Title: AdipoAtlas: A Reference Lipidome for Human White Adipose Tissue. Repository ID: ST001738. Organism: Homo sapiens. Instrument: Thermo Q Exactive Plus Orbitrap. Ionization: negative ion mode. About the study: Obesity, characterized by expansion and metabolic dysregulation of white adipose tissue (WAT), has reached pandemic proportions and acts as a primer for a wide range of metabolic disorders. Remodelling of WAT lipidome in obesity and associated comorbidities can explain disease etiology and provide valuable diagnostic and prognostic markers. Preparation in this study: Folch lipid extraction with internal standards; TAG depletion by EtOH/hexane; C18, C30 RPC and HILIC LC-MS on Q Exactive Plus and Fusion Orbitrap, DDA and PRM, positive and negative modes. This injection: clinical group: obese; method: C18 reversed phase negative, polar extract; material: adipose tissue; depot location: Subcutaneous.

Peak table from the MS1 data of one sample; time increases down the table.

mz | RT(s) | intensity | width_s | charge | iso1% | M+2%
896.563 | 1011 | 1.6e5 | 37 | 1 | 53 | 16
932.518 | 1011 | 7.2e4 | 18 | 1 | 49 | -
742.538 | 1011 | 6.0e4 | 9 | - | - | -
860.518 | 1011 | 5.4e4 | 19 | - | - | -
793.535 | 1011 | 4.4e4 | 19 | - | - | -
860.581 | 1011 | 3.7e4 | 13 | - | - | -
226.966 | 1013 | 1.2e5 | 5 | - | - | -
792.531 | 1014 | 1.0e5 | 18 | - | - | -
121.029 | 1014 | 8.8e4 | 64 | 1 | 9 | -
817.569 | 1014 | 8.6e4 | 11 | 1 | 37 | 12
115.021 | 1014 | 7.3e4 | 80 | - | - | -
964.550 | 1014 | 5.1e4 | 34 | 1 | 58 | -
766.540 | 1014 | 3.8e4 | 15 | - | - | -
1000.505 | 1015 | 4.7e4 | 17 | - | - | -
134.865 | 1017 | 6.4e5 | 7 | - | - | -
178.978 | 1017 | 2.7e5 | 31 | - | - | -
938.535 | 1017 | 2.7e5 | 21 | 1 | 50 | 16
1006.522 | 1017 | 1.0e5 | 12 | 1 | 44 | 16
758.533 | 1017 | 5.6e4 | 13 | - | - | -
598.505 | 1017 | 4.2e4 | 10 | 1 | 36 | -
770.534 | 1017 | 3.1e4 | 12 | - | - | -
310.931 | 1017 | 1.6e5 | 12 | - | - | -
164.927 | 1017 | 4.8e4 | 12 | - | - | -
1074.509 | 1017 | 3.3e4 | 9 | 1 | 64 | -
316.948 | 1018 | 2.4e5 | 12 | 1 | 7 | -
294.953 | 1018 | 7.8e4 | 10 | - | - | -
362.941 | 1018 | 5.7e4 | 9 | 1 | 17 | 19
186.929 | 1018 | 5.2e4 | 12 | - | - | -
256.955 | 1018 | 5.1e4 | 15 | - | - | -
226.966 | 1018 | 1.7e5 | 11 | - | - | -
108.935 | 1018 | 1.3e5 | 73 | - | - | -
100.905 | 1018 | 1.2e5 | 13 | - | - | -
102.957 | 1018 | 6.2e4 | 13 | - | - | -
238.932 | 1018 | 3.8e4 | 9 | - | - | -
452.923 | 1019 | 4.3e4 | 9 | - | - | -
306.919 | 1019 | 3.6e4 | 8 | - | - | -
206.972 | 1020 | 3.1e5 | 13 | - | - | -
384.935 | 1020 | 8.3e4 | 9 | - | - | -
446.906 | 1020 | 5.4e4 | 9 | - | - | -
378.918 | 1020 | 1.1e5 | 10 | 1 | 9 | -
254.917 | 1020 | 4.2e4 | 10 | - | - | -
134.865 | 1021 | 6.3e5 | 8 | - | - | -
746.513 | 1021 | 4.9e5 | 10 | 1 | 53 | 13
714.508 | 1021 | 2.7e5 | 11 | 1 | 45 | 12
761.581 | 1021 | 2.4e5 | 12 | - | - | -
139.007 | 1021 | 2.2e5 | 18 | - | - | -
740.524 | 1021 | 1.7e5 | 10 | 1 | 49 | -
772.528 | 1021 | 1.2e5 | 11 | - | - | -
773.532 | 1021 | 1.1e5 | 12 | 1 | 32 | -
809.553 | 1021 | 7.9e4 | 13 | - | - | -
160.976 | 1021 | 6.3e4 | 34 | - | - | -
814.500 | 1021 | 5.9e4 | 8 | 1 | 53 | 16
782.495 | 1021 | 3.8e4 | 9 | 1 | 38 | -
762.584 | 1022 | 9.8e4 | 12 | 1 | 30 | -
808.549 | 1023 | 1.4e5 | 16 | - | - | -
1001.566 | 1023 | 4.3e4 | 17 | - | - | -
132.868 | 1027 | 9.5e5 | 3 | - | - | -
734.534 | 1027 | 1.8e5 | 13 | 1 | 38 | 11
865.591 | 1028 | 4.8e5 | 17 | 1 | 48 | 15
796.598 | 1028 | 3.2e5 | 13 | - | - | -
764.544 | 1028 | 2.0e5 | 14 | 1 | 43 | 10
933.579 | 1028 | 1.3e5 | 18 | 1 | 57 | 19
927.562 | 1028 | 4.3e4 | 10 | 1 | 48 | -
567.518 | 1029 | 1.7e5 | 10 | 1 | 17 | -
100.905 | 1029 | 1.2e5 | 8 | - | - | -
855.595 | 1029 | 9.6e4 | 17 | - | - | -
566.515 | 1030 | 4.4e5 | 10 | - | - | -
762.556 | 1031 | 3.1e4 | 12 | - | - | -
828.536 | 1032 | 3.1e4 | 16 | - | - | -
836.581 | 1032 | 8.5e5 | 17 | 1 | 51 | -
878.552 | 1032 | 4.4e5 | 15 | 1 | 53 | -
760.549 | 1032 | 3.0e5 | 18 | 1 | 43 | -
790.560 | 1032 | 2.4e5 | 15 | 1 | 53 | -
592.531 | 1032 | 1.5e5 | 9 | 1 | 40 | -
940.522 | 1032 | 3.8e4 | 12 | 1 | 52 | -
868.523 | 1032 | 3.1e4 | 15 | - | - | -
100.905 | 1033 | 1.2e5 | 12 | - | - | -
206.972 | 1035 | 2.9e5 | 38 | - | - | -
905.572 | 1035 | 4.9e4 | 17 | - | - | -
946.540 | 1036 | 1.3e5 | 13 | 1 | 49 | -
904.568 | 1036 | 1.0e5 | 14 | - | - | -
784.550 | 1036 | 7.8e4 | 11 | 1 | 45 | -
710.555 | 1036 | 5.6e4 | 9 | 1 | 21 | -
1014.527 | 1036 | 5.3e4 | 14 | 1 | 43 | -
800.536 | 1036 | 5.2e4 | 15 | - | - | -
765.527 | 1036 | 4.6e4 | 12 | - | - | -
858.546 | 1036 | 3.2e4 | 15 | 1 | 53 | -
972.555 | 1036 | 3.2e4 | 9 | 1 | 50 | -
134.865 | 1037 | 6.4e5 | 14 | - | - | -
157.012 | 1037 | 7.5e4 | 46 | - | - | -
709.551 | 1039 | 1.2e5 | 10 | - | - | -
134.865 | 1040 | 6.9e5 | 4 | - | - | -
840.576 | 1040 | 5.9e4 | 13 | - | - | -
134.865 | 1042 | 8.1e5 | 5 | - | - | -
790.500 | 1042 | 6.3e5 | 10 | 1 | 51 | 13
858.487 | 1042 | 1.8e5 | 10 | 1 | 43 | 15
838.560 | 1042 | 6.6e4 | 8 | 1 | 47 | -
690.508 | 1042 | 6.5e4 | 13 | 1 | 45 | -
884.503 | 1042 | 6.0e4 | 15 | 1 | 58 | 14
852.470 | 1042 | 4.9e4 | 10 | 1 | 58 | -
736.550 | 1042 | 4.5e4 | 12 | - | - | -
862.597 | 1042 | 3.8e4 | 25 | 1 | 67 | -
841.579 | 1042 | 3.5e4 | 11 | - | - | -
766.539 | 1042 | 3.1e4 | 8 | 1 | 53 | -
816.516 | 1043 | 2.3e5 | 12 | 1 | 50 | 13
672.497 | 1043 | 1.2e5 | 10 | 1 | 37 | 11
210.059 | 1043 | 8.9e4 | 70 | - | - | -
926.475 | 1043 | 8.3e4 | 9 | 1 | 45 | 22
780.472 | 1043 | 4.8e4 | 9 | - | - | -
792.553 | 1043 | 4.6e4 | 13 | - | - | -
751.537 | 1045 | 4.7e4 | 11 | - | - | -
134.865 | 1046 | 7.3e5 | 8 | - | - | -
906.584 | 1046 | 7.4e4 | 17 | 1 | 53 | -
920.458 | 1046 | 3.6e4 | 10 | 1 | 58 | -
838.597 | 1046 | 5.9e5 | 15 | 1 | 50 | 14
775.549 | 1046 | 7.5e4 | 12 | 1 | 30 | -
1260.024 | 1047 | 3.1e4 | 5 | 1 | 71 | -
650.497 | 1050 | 1.1e5 | 11 | - | - | -
585.520 | 1050 | 6.2e4 | 11 | - | - | -
160.976 | 1050 | 6.2e4 | 16 | - | - | -
815.590 | 1050 | 3.2e4 | 9 | - | - | -
139.007 | 1052 | 2.1e5 | 42 | - | - | -
774.544 | 1052 | 8.2e4 | 15 | - | - | -
990.527 | 1052 | 5.4e4 | 12 | 1 | 49 | -
626.536 | 1052 | 4.1e4 | 11 | - | - | -
572.481 | 1053 | 5.9e5 | 10 | 1 | 35 | 28
854.553 | 1053 | 3.4e5 | 15 | 1 | 47 | -
854.591 | 1053 | 2.1e5 | 14 | - | - | -
816.577 | 1053 | 1.7e5 | 11 | 1 | 44 | -
599.500 | 1053 | 1.5e5 | 11 | 1 | 35 | 7
922.540 | 1053 | 1.4e5 | 14 | 1 | 53 | -
762.566 | 1053 | 1.1e5 | 19 | 1 | 53 | -
608.506 | 1053 | 9.6e4 | 9 | 1 | 39 | -
536.503 | 1053 | 6.7e4 | 11 | 1 | 35 | -
651.501 | 1053 | 4.8e4 | 11 | - | - | -
864.612 | 1053 | 3.7e4 | 7 | 1 | 49 | -
856.598 | 1053 | 3.2e4 | 13 | - | - | -
844.524 | 1053 | 3.1e4 | 9 | - | - | -
881.572 | 1053 | 9.1e4 | 16 | - | - | -
948.556 | 1053 | 7.7e4 | 11 | 1 | 53 | -
880.568 | 1055 | 1.8e5 | 19 | - | - | -
855.594 | 1055 | 1.2e5 | 12 | - | - | -
514.893 | 1055 | 6.1e4 | 10 | - | - | -
922.577 | 1055 | 3.4e4 | 10 | 1 | 59 | -
254.917 | 1055 | 5.5e4 | 15 | - | - | -
158.978 | 1056 | 4.4e5 | 45 | - | - | -
180.973 | 1056 | 2.4e5 | 18 | 1 | 5 | -
186.929 | 1057 | 6.6e4 | 16 | - | - | -
134.865 | 1057 | 7.9e5 | 15 | - | - | -
226.966 | 1057 | 1.9e5 | 12 | - | - | -
452.923 | 1057 | 9.4e4 | 11 | - | - | -
238.932 | 1057 | 6.4e4 | 12 | - | - | -
104.954 | 1057 | 3.6e4 | 14 | - | - | -
726.498 | 1057 | 3.3e4 | 7 | - | - | -
242.943 | 1058 | 4.4e5 | 17 | 1 | 5 | -
102.957 | 1058 | 9.0e4 | 14 | - | - | -
164.927 | 1058 | 6.2e4 | 18 | - | - | -
129.976 | 1058 | 6.0e4 | 17 | - | - | -
374.906 | 1058 | 3.3e4 | 12 | - | - | -
582.880 | 1058 | 3.2e4 | 10 | - | - | -
698.513 | 1058 | 9.3e5 | 11 | 1 | 47 | 10
248.960 | 1058 | 5.4e5 | 16 | - | - | -
603.495 | 1058 | 3.7e5 | 9 | 1 | 13 | -
316.948 | 1058 | 3.5e5 | 14 | 1 | 6 | -
724.529 | 1058 | 3.2e5 | 10 | 1 | 49 | 12
378.918 | 1058 | 2.0e5 | 13 | - | - | -
384.935 | 1058 | 1.6e5 | 12 | - | - | -
766.500 | 1058 | 1.4e5 | 9 | 1 | 44 | 13
294.953 | 1058 | 9.3e4 | 14 | - | - | -
362.941 | 1058 | 9.1e4 | 13 | 1 | 17 | -
630.514 | 1058 | 7.9e4 | 7 | - | - | -
304.914 | 1058 | 6.3e4 | 17 | - | - | -
520.910 | 1058 | 5.3e4 | 11 | - | - | -
612.494 | 1058 | 4.8e4 | 7 | - | - | -
792.517 | 1058 | 4.6e4 | 10 | - | - | -
743.542 | 1058 | 4.2e4 | 15 | 1 | 28 | -
778.539 | 1058 | 4.0e4 | 13 | - | - | -
322.904 | 1058 | 3.7e4 | 10 | - | - | -
446.906 | 1059 | 9.7e4 | 11 | - | - | -
834.488 | 1059 | 5.9e4 | 9 | 1 | 55 | -
239.059 | 1059 | 5.0e4 | 10 | - | - | -
306.919 | 1059 | 5.7e4 | 11 | - | - | -
598.497 | 1059 | 4.6e4 | 9 | - | - | -
602.492 | 1060 | 9.8e5 | 9 | - | - | -
604.489 | 1060 | 3.2e5 | 8 | 1 | 38 | -
310.931 | 1060 | 2.2e5 | 14 | - | - | -
629.511 | 1060 | 1.9e5 | 8 | - | - | -
638.516 | 1060 | 7.1e4 | 8 | - | - | -
100.905 | 1060 | 1.4e5 | 21 | - | - | -
680.508 | 1061 | 2.8e5 | 8 | 1 | 34 | 8
592.511 | 1061 | 3.7e4 | 8 | - | - | -
566.514 | 1062 | 1.1e6 | 10 | 1 | 39 | 8
788.581 | 1062 | 6.3e5 | 10 | 1 | 44 | 13
608.526 | 1062 | 5.4e5 | 8 | 1 | 36 | 9
814.597 | 1062 | 3.1e5 | 9 | 1 | 56 | 15
792.555 | 1062 | 2.9e5 | 11 | 1 | 55 | 15
878.591 | 1062 | 2.7e5 | 8 | 1 | 56 | 16
824.581 | 1062 | 7.9e4 | 12 | 1 | 51 | -
656.547 | 1062 | 7.0e4 | 8 | 1 | 45 | -
766.539 | 1062 | 6.5e4 | 7 | 1 | 45 | -
817.586 | 1062 | 5.4e4 | 6 | 1 | 46 | -
911.571 | 1062 | 5.0e4 | 7 | 1 | 45 | -
882.584 | 1062 | 4.7e4 | 7 | 1 | 53 | -
946.579 | 1062 | 4.1e4 | 7 | - | - | -
924.555 | 1062 | 3.4e4 | 4 | 1 | 66 | -
639.520 | 1062 | 3.3e4 | 9 | - | - | -
860.542 | 1062 | 3.1e4 | 9 | 1 | 54 | -
856.568 | 1062 | 9.4e4 | 7 | 1 | 51 | 14
914.535 | 1065 | 4.8e4 | 13 | 1 | 42 | -
843.584 | 1065 | 1.6e5 | 11 | 1 | 48 | -
1008.538 | 1065 | 4.8e4 | 26 | - | - | -
736.528 | 1066 | 1.3e5 | 12 | - | - | -
827.628 | 1066 | 5.4e4 | 15 | - | - | -
791.543 | 1066 | 4.4e4 | 8 | - | - | -
715.573 | 1066 | 4.1e4 | 7 | - | - | -
862.535 | 1066 | 3.7e4 | 24 | 1 | 58 | -
100.905 | 1067 | 1.2e5 | 3 | - | - | -
139.007 | 1068 | 1.6e5 | 2 | - | - | -
846.547 | 1069 | 2.0e5 | 16 | 1 | 46 | -
178.978 | 1069 | 1.7e5 | 6 | - | - | -
790.539 | 1069 | 8.5e4 | 10 | - | - | -
737.532 | 1069 | 7.4e4 | 12 | 1 | 23 | -
745.557 | 1069 | 4.6e4 | 3 | - | - | -
121.029 | 1069 | 8.3e4 | 4 | - | - | -
748.549 | 1069 | 3.5e4 | 12 | 1 | 45 | -
805.618 | 1069 | 3.2e4 | 8 | - | - | -
796.542 | 1069 | 3.2e4 | 14 | - | - | -
134.865 | 1071 | 5.1e5 | 7 | - | - | -
115.021 | 1071 | 6.0e4 | 8 | - | - | -
778.607 | 1072 | 3.2e4 | 7 | 1 | 22 | -
581.526 | 1073 | 4.4e4 | 10 | - | - | -
744.554 | 1074 | 6.4e4 | 10 | - | - | -
127.040 | 1074 | 3.1e4 | 19 | - | - | -
772.549 | 1075 | 3.1e4 | 9 | - | - | -
872.563 | 1075 | 9.0e5 | 18 | 1 | 49 | 13
724.528 | 1075 | 3.9e5 | 11 | 1 | 45 | 11
801.613 | 1075 | 3.8e5 | 13 | 1 | 49 | 14
940.550 | 1075 | 1.9e5 | 24 | 1 | 53 | 13
822.565 | 1075 | 1.1e5 | 10 | 1 | 43 | -
794.547 | 1075 | 9.6e4 | 17 | 1 | 57 | -
934.534 | 1075 | 7.0e4 | 18 | 1 | 48 | -
853.644 | 1075 | 6.1e4 | 25 | - | - | -
857.600 | 1075 | 5.9e4 | 12 | - | - | -
201.146 | 1075 | 3.1e4 | 11 | - | - | -
856.538 | 1075 | 3.1e4 | 18 | - | - | -
768.554 | 1076 | 5.5e4 | 13 | - | - | -
768.532 | 1076 | 3.2e4 | 14 | - | - | -
226.966 | 1077 | 4.4e4 | 10 | - | - | -
584.526 | 1079 | 2.7e5 | 11 | 1 | 37 | 8
775.549 | 1079 | 7.4e4 | 11 | 1 | 35 | -
869.599 | 1079 | 3.7e4 | 18 | 1 | 46 | -
792.516 | 1079 | 3.5e4 | 11 | - | - | -
132.868 | 1080 | 9.1e5 | 4 | - | - | -
206.972 | 1082 | 2.5e5 | 16 | - | - | -
226.966 | 1082 | 8.1e4 | 4 | - | - | -
880.607 | 1083 | 8.6e4 | 20 | 1 | 59 | 17
134.865 | 1084 | 5.5e5 | 13 | - | - | -
716.523 | 1084 | 5.2e5 | 11 | 1 | 41 | 10
922.579 | 1084 | 2.1e5 | 15 | 1 | 56 | 16
743.542 | 1084 | 1.1e5 | 13 | - | - | -
990.566 | 1084 | 6.8e4 | 13 | 1 | 50 | 18
784.511 | 1084 | 5.6e4 | 10 | 1 | 41 | -
840.612 | 1084 | 4.2e4 | 17 | - | - | -
772.594 | 1084 | 3.5e4 | 9 | 1 | 45 | -
736.528 | 1084 | 1.5e5 | 12 | 1 | 47 | 14
633.557 | 1085 | 3.0e4 | 8 | - | - | -
226.966 | 1087 | 1.1e5 | 6 | - | - | -
839.600 | 1089 | 7.0e4 | 14 | - | - | -
902.514 | 1089 | 5.5e4 | 11 | 1 | 52 | -
857.610 | 1089 | 5.2e4 | 10 | 1 | 31 | -
788.544 | 1089 | 3.3e4 | 13 | 1 | 50 | -
834.526 | 1089 | 2.1e5 | 10 | 1 | 48 | 13
628.552 | 1089 | 7.8e4 | 8 | 1 | 48 | 10
115.021 | 1089 | 7.7e4 | 32 | - | - | -
800.581 | 1089 | 3.5e4 | 16 | - | - | -
134.865 | 1090 | 5.8e5 | 13 | - | - | -
178.978 | 1090 | 2.1e5 | 102 | 1 | 5 | -
820.563 | 1092 | 7.8e4 | 17 | - | - | -
793.579 | 1092 | 3.9e4 | 16 | - | - | -
898.579 | 1093 | 6.9e5 | 17 | 1 | 51 | -
596.526 | 1093 | 5.9e4 | 11 | 1 | 42 | -
888.550 | 1093 | 4.6e4 | 17 | - | - | -
770.570 | 1093 | 3.3e4 | 7 | - | - | -
967.569 | 1095 | 1.3e5 | 19 | - | - | -
792.576 | 1095 | 7.3e4 | 16 | - | - | -
960.549 | 1095 | 4.9e4 | 17 | - | - | -
821.566 | 1095 | 4.5e4 | 16 | - | - | -
226.966 | 1096 | 1.5e5 | 8 | - | - | -
900.585 | 1096 | 1.0e5 | 17 | 1 | 23 | -
750.544 | 1098 | 5.4e5 | 11 | 1 | 48 | 13
966.566 | 1098 | 2.4e5 | 19 | - | - | -
776.560 | 1098 | 6.4e4 | 11 | - | - | -
968.572 | 1098 | 4.6e4 | 18 | 1 | 29 | -
819.535 | 1098 | 3.5e4 | 10 | - | - | -
712.528 | 1098 | 3.3e4 | 11 | 1 | 46 | -
226.966 | 1098 | 1.7e5 | 3 | - | - | -
172.958 | 1100 | 6.8e4 | 8 | - | - | -
134.865 | 1100 | 6.7e5 | 6 | - | - | -
818.532 | 1102 | 8.2e4 | 11 | - | - | -
956.537 | 1102 | 3.1e4 | 12 | 1 | 63 | 32
742.539 | 1102 | 7.0e5 | 9 | 1 | 45 | 12
774.544 | 1102 | 3.0e5 | 9 | 1 | 48 | -
226.966 | 1102 | 2.9e5 | 6 | - | - | -
810.526 | 1102 | 1.2e5 | 10 | 1 | 40 | 14
777.613 | 1102 | 1.1e5 | 11 | 1 | 47 | 12
1034.553 | 1102 | 1.0e5 | 20 | 1 | 54 | -
1102.540 | 1102 | 5.2e4 | 15 | 1 | 43 | -
878.514 | 1102 | 4.2e4 | 10 | 1 | 62 | -
1028.536 | 1102 | 3.8e4 | 20 | 1 | 60 | -
629.480 | 1103 | 7.6e4 | 10 | 1 | 45 | -
569.534 | 1103 | 6.5e4 | 9 | - | - | -
842.531 | 1103 | 4.6e4 | 9 | 1 | 55 | -
134.865 | 1104 | 9.2e5 | 5 | - | - | -
134.865 | 1106 | 8.6e5 | 6 | - | - | -
158.978 | 1106 | 6.3e5 | 36 | - | - | -
226.966 | 1106 | 3.3e5 | 16 | - | - | -
568.531 | 1106 | 1.7e5 | 9 | - | - | -
655.496 | 1106 | 1.6e5 | 11 | 1 | 45 | 11
620.562 | 1107 | 5.8e4 | 11 | 1 | 47 | -
654.500 | 1107 | 5.4e4 | 11 | - | - | -
239.059 | 1107 | 5.3e4 | 11 | - | - | -
588.897 | 1107 | 4.2e4 | 12 | - | - | -
317.951 | 1107 | 3.7e4 | 20 | 1 | 33 | -
841.643 | 1107 | 3.1e4 | 18 | - | - | -
160.976 | 1107 | 9.1e4 | 30 | - | - | -
333.898 | 1108 | 3.3e4 | 20 | - | - | -
313.078 | 1109 | 3.8e4 | 8 | - | - | -
594.547 | 1111 | 8.2e5 | 10 | 1 | 41 | 8
856.607 | 1111 | 5.4e5 | 16 | - | - | -
856.569 | 1111 | 2.0e5 | 16 | 1 | 47 | 18
789.611 | 1111 | 1.0e5 | 13 | 1 | 51 | -
584.518 | 1111 | 8.1e4 | 10 | 1 | 35 | 30
924.556 | 1111 | 7.9e4 | 16 | 1 | 58 | -
992.581 | 1111 | 4.1e4 | 14 | - | - | -
992.543 | 1111 | 4.0e4 | 12 | 1 | 56 | -
160.976 | 1112 | 9.1e4 | 13 | - | - | -
924.594 | 1113 | 9.9e4 | 15 | 1 | 50 | -
898.541 | 1113 | 4.5e4 | 18 | 1 | 63 | -
857.611 | 1114 | 2.5e5 | 15 | 1 | 34 | -
134.865 | 1115 | 8.0e5 | 5 | - | - | -
762.565 | 1115 | 6.8e5 | 18 | 1 | 44 | 10
830.553 | 1115 | 1.2e5 | 17 | - | - | -
819.595 | 1115 | 6.1e4 | 20 | - | - | -
818.591 | 1116 | 1.4e5 | 16 | - | - | -
838.596 | 1117 | 3.8e5 | 16 | 1 | 56 | 16
906.584 | 1117 | 7.3e4 | 13 | 1 | 56 | -
831.556 | 1117 | 5.8e4 | 16 | - | - | -
792.555 | 1120 | 3.5e4 | 9 | - | - | -
134.865 | 1120 | 8.7e5 | 6 | - | - | -
768.516 | 1120 | 1.8e5 | 11 | 1 | 43 | 13
681.511 | 1120 | 1.7e5 | 12 | - | - | -
768.554 | 1120 | 1.6e5 | 10 | 1 | 44 | 11
707.527 | 1120 | 8.7e4 | 11 | 1 | 35 | 9
836.503 | 1120 | 6.4e4 | 10 | 1 | 50 | -
674.513 | 1120 | 5.3e4 | 10 | 1 | 30 | -
680.515 | 1120 | 5.1e4 | 12 | - | - | -
728.550 | 1120 | 4.9e4 | 11 | - | - | -
904.491 | 1120 | 4.1e4 | 8 | 1 | 41 | -
818.532 | 1122 | 4.8e5 | 12 | 1 | 51 | 12
682.515 | 1122 | 8.0e4 | 11 | 1 | 21 | -
880.502 | 1122 | 4.1e4 | 11 | - | - | -
160.976 | 1123 | 8.3e4 | 3 | - | - | -
887.522 | 1125 | 8.7e4 | 13 | - | - | -
808.503 | 1125 | 4.1e4 | 12 | 1 | 42 | -
955.509 | 1125 | 4.4e4 | 13 | 1 | 39 | -
948.489 | 1125 | 3.9e4 | 12 | - | - | -
1022.494 | 1126 | 4.6e4 | 12 | - | - | -
776.560 | 1127 | 2.1e5 | 12 | 1 | 48 | -
886.519 | 1127 | 1.8e5 | 13 | - | - | -
816.612 | 1127 | 1.1e5 | 17 | 1 | 60 | -
954.506 | 1127 | 8.3e4 | 13 | - | - | -
1235.798 | 1127 | 5.5e4 | 9 | 1 | 62 | 27
134.865 | 1128 | 9.6e5 | 4 | - | - | -
844.547 | 1129 | 4.0e4 | 11 | - | - | -
134.865 | 1130 | 9.0e5 | 6 | - | - | -
792.603 | 1131 | 6.4e4 | 18 | 1 | 22 | -
766.587 | 1131 | 3.2e4 | 15 | - | - | -
662.573 | 1131 | 7.1e4 | 10 | 1 | 43 | -
514.893 | 1133 | 1.4e5 | 19 | 1 | 10 | -
374.906 | 1133 | 6.9e4 | 19 | - | - | -
368.889 | 1133 | 5.1e4 | 21 | - | - | -
440.889 | 1133 | 4.5e4 | 21 | - | - | -
950.571 | 1133 | 4.1e4 | 11 | 1 | 49 | -
468.896 | 1133 | 3.4e4 | 17 | - | - | -
610.541 | 1133 | 7.6e5 | 10 | 1 | 41 | 9
790.597 | 1133 | 4.9e5 | 16 | 1 | 48 | -
384.935 | 1133 | 3.8e5 | 20 | 1 | 7 | -
378.918 | 1133 | 3.5e5 | 21 | 1 | 9 | -
814.597 | 1133 | 3.4e5 | 16 | 1 | 47 | -
764.581 | 1133 | 2.3e5 | 17 | 1 | 49 | -
446.906 | 1133 | 1.8e5 | 21 | 1 | 9 | -
840.612 | 1133 | 1.7e5 | 17 | 1 | 44 | 13
362.941 | 1133 | 1.7e5 | 24 | 1 | 13 | 17
600.513 | 1133 | 1.5e5 | 9 | 1 | 37 | 29
858.584 | 1133 | 9.7e4 | 15 | 1 | 49 | 17
582.881 | 1133 | 8.0e4 | 16 | - | - | -
882.584 | 1133 | 7.3e4 | 12 | 1 | 47 | -
627.532 | 1133 | 5.7e4 | 14 | - | - | -
430.928 | 1133 | 5.4e4 | 16 | - | - | -
832.569 | 1133 | 5.0e4 | 12 | - | - | -
